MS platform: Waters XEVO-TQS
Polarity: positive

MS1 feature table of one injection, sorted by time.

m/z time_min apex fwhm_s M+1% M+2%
88.149 3.14 3.5e6 49 - -
176.971 3.14 3.2e6 24 - -
149.819 3.14 2.8e6 31 - -
149.755 3.14 2.8e6 18 - -
103.967 3.14 2.5e6 12 - -
199.063 3.14 2.1e6 14 - -
148.794 3.18 6.5e6 31 - -
148.730 3.18 5.9e6 18 - -
117.671 3.18 3.6e6 24 - -
327.256 3.18 3.6e6 14 - -
103.775 3.18 3.2e6 10 - -
238.893 3.18 2.3e6 37 - -
234.731 3.18 2.3e6 12 - -
160.706 3.18 2.3e6 16 - -
352.803 3.21 3.6e6 22 - -
615.557 3.21 3.3e6 33 - -
198.999 3.21 3.2e6 16 - -
226.662 3.21 2.9e6 45 - -
294.729 3.25 4.4e6 145 - -
226.726 3.25 3.2e6 33 - -
114.085 3.25 3.2e6 16 - -
128.878 3.25 2.9e6 20 - -
325.015 3.28 4.2e6 45 - -
352.739 3.28 3.3e6 22 - -
281.282 3.28 2.9e6 43 - -
176.715 3.28 2.9e6 16 - -
195.221 3.28 2.6e6 16 - -
150.139 3.28 2.2e6 22 - -
327.064 3.28 2.1e6 12 - -
617.158 3.31 3.6e6 18 - -
294.600 3.31 3.6e6 120 - -
194.261 3.31 3.3e6 31 - -
228.135 3.31 2.8e6 10 - -
617.478 3.31 2.5e6 16 - -
293.576 3.31 2.4e6 14 - -
104.031 3.31 2.4e6 18 - -
317.139 3.35 3.9e6 18 - -
316.883 3.35 3.0e6 14 - -
283.075 3.35 3.0e6 29 - -
219.170 3.35 2.5e6 22 - -
193.620 3.35 2.3e6 10 - -
617.094 3.35 2.3e6 29 - -
113.957 3.35 2.3e6 18 - -
234.538 3.35 2.3e6 18 - -
234.666 3.35 2.0e6 14 - -
353.059 3.38 5.6e6 29 - -
353.187 3.38 5.3e6 29 - -
353.251 3.38 5.1e6 16 - -
352.867 3.38 4.7e6 20 - -
353.379 3.38 4.1e6 20 - -
352.931 3.38 4.0e6 59 - -
352.995 3.38 3.7e6 43 - -
317.203 3.38 3.4e6 12 - -
353.443 3.38 2.8e6 16 - -
294.536 3.38 2.7e6 35 - -
160.834 3.38 2.7e6 20 - -
224.101 3.38 2.5e6 14 - -
199.319 3.38 2.3e6 31 - -
238.829 3.38 2.1e6 24 - -
324.759 3.42 3.7e6 24 - -
223.076 3.42 2.8e6 18 - -
223.845 3.42 2.7e6 24 - -
198.871 3.42 2.3e6 22 - -
237.164 3.45 3.9e6 86 - -
326.936 3.45 3.0e6 16 - -
221.732 3.45 2.6e6 37 - -
150.011 3.45 2.3e6 10 - -
221.091 3.45 2.2e6 16 - -
316.691 3.45 2.0e6 12 - -
129.007 3.45 2.0e6 20 - -
219.042 3.45 1.9e6 16 - -
317.331 3.52 4.7e6 14 - -
235.051 3.52 3.9e6 39 - -
193.812 3.52 3.6e6 31 - -
198.935 3.52 1.8e6 20 - -
129.071 3.52 1.6e6 8 - -
281.026 3.55 3.4e6 75 - -
217.185 3.55 2.7e6 18 - -
194.773 3.55 2.6e6 41 - -
218.914 3.55 2.1e6 16 - -
122.795 3.59 4.1e6 94 - -
171.464 3.59 3.4e6 18 - -
391.091 3.59 3.0e6 14 - -
355.044 3.59 2.4e6 12 - -
446.858 3.59 2.3e6 16 - -
195.349 3.59 2.1e6 8 - -
447.050 3.62 3.1e6 14 - -
292.551 3.62 2.7e6 39 - -
327.000 3.62 2.7e6 31 - -
283.203 3.62 1.9e6 18 - -
326.871 3.65 2.6e6 18 - -
617.222 3.65 1.8e6 10 - -
224.037 3.69 2.0e6 20 - -
234.859 3.72 3.7e6 33 - -
195.029 3.72 2.7e6 55 - -
430.980 3.76 3.0e7 6 - -
431.108 3.76 2.7e7 6 - -
431.236 3.76 2.7e7 8 - -
431.044 3.76 2.7e7 6 - -
431.172 3.76 2.6e7 6 - -
431.300 3.76 2.4e7 8 - -
431.428 3.76 2.4e7 8 - -
431.492 3.76 2.4e7 8 - -
430.852 3.76 2.2e7 6 - -
431.364 3.76 2.2e7 8 - -
430.916 3.76 2.1e7 6 - -
431.556 3.76 1.9e7 8 - -
430.788 3.76 1.8e7 6 - -
431.620 3.76 1.6e7 6 - -
431.812 3.76 1.6e7 10 - -
431.748 3.76 1.5e7 6 - -
431.684 3.76 1.3e7 8 - -
430.724 3.76 1.2e7 8 - -
431.876 3.76 1.2e7 6 - -
432.004 3.76 9.2e6 10 - -
432.388 3.76 8.3e6 12 - -
432.324 3.76 7.7e6 6 - -
432.516 3.76 7.5e6 10 - -
432.260 3.76 6.6e6 14 - -
432.068 3.76 6.4e6 14 - -
432.644 3.76 6.1e6 8 - -
432.452 3.76 5.9e6 16 - -
447.434 3.76 3.9e6 12 - -
447.178 3.76 3.1e6 14 - -
177.291 3.76 2.8e6 22 - -
391.220 3.76 2.7e6 20 - -
283.267 3.76 2.4e6 14 - -
195.157 3.79 3.8e6 84 - -
472.084 3.79 3.6e6 16 - -
171.336 3.79 3.2e6 80 - -
616.902 3.79 2.3e6 22 - -
216.865 3.79 1.9e6 22 - -
145.465 3.82 4.0e7 16 - -
145.529 3.82 1.6e7 14 - -
147.514 3.82 1.1e7 14 - -
280.706 3.82 4.1e6 51 - -
144.056 3.82 3.9e6 22 - -
148.346 3.82 3.5e6 22 - -
324.887 3.82 3.1e6 12 - -
118.120 3.82 3.0e6 53 - -
74.443 3.82 3.0e6 10 - -
177.099 3.82 2.9e6 14 - -
117.736 3.82 2.8e6 10 - -
237.164 3.82 2.7e6 16 - -
227.559 3.82 2.7e6 61 - -
182.222 3.82 2.6e6 49 - -
181.902 3.82 2.6e6 45 - -
223.909 3.82 2.5e6 20 - -
235.115 3.82 2.5e6 22 - -
218.914 3.82 2.4e6 18 - -
343.967 3.82 2.3e6 24 - -
113.957 3.82 2.2e6 24 - -
219.298 3.82 2.1e6 14 - -
144.120 3.86 4.7e6 14 - -
218.210 3.86 4.1e6 8 - -
295.625 3.86 3.9e6 29 - -
218.274 3.86 3.9e6 8 - -
195.093 3.86 3.8e6 90 - -
278.401 3.86 3.7e6 43 - -
122.474 3.86 3.7e6 16 - -
181.774 3.86 3.6e6 14 - -
100.445 3.86 3.5e6 16 - -
56.127 3.86 3.5e6 10 - -
234.538 3.86 3.3e6 20 - -
218.338 3.86 3.1e6 8 - -
129.263 3.86 3.1e6 10 - -
193.748 3.86 2.8e6 12 - -
170.631 3.86 2.7e6 24 - -
219.234 3.86 2.5e6 18 - -
218.402 3.86 2.5e6 8 - -
239.021 3.86 2.2e6 12 - -
144.312 3.89 1.4e7 16 - -
144.248 3.89 9.0e6 14 - -
73.867 3.89 6.3e6 24 - -
74.379 3.89 6.2e6 12 - -
88.085 3.89 4.6e6 41 - -
170.823 3.89 4.3e6 67 - -
88.341 3.89 4.1e6 16 - -
123.243 3.89 4.1e6 49 - -
88.020 3.89 4.0e6 73 - -
217.762 3.89 3.6e6 10 - -
87.956 3.89 3.5e6 71 - -
69.000 3.89 3.4e6 8 - -
227.623 3.89 3.4e6 33 - -
150.267 3.89 3.3e6 49 - -
194.133 3.89 3.3e6 100 - -
73.611 3.89 3.3e6 94 - -
161.026 3.89 3.3e6 49 - -
117.928 3.89 3.2e6 43 - -
293.576 3.89 3.1e6 51 - -
235.243 3.89 3.1e6 18 - -
199.127 3.89 3.1e6 57 - -
194.389 3.89 3.0e6 29 - -
227.495 3.89 2.9e6 45 - -
195.285 3.89 2.9e6 20 - -
353.635 3.89 2.7e6 16 - -
194.069 3.89 2.7e6 45 - -
194.325 3.89 2.7e6 16 - -
87.764 3.89 2.7e6 43 - -
87.700 3.89 2.5e6 39 - -
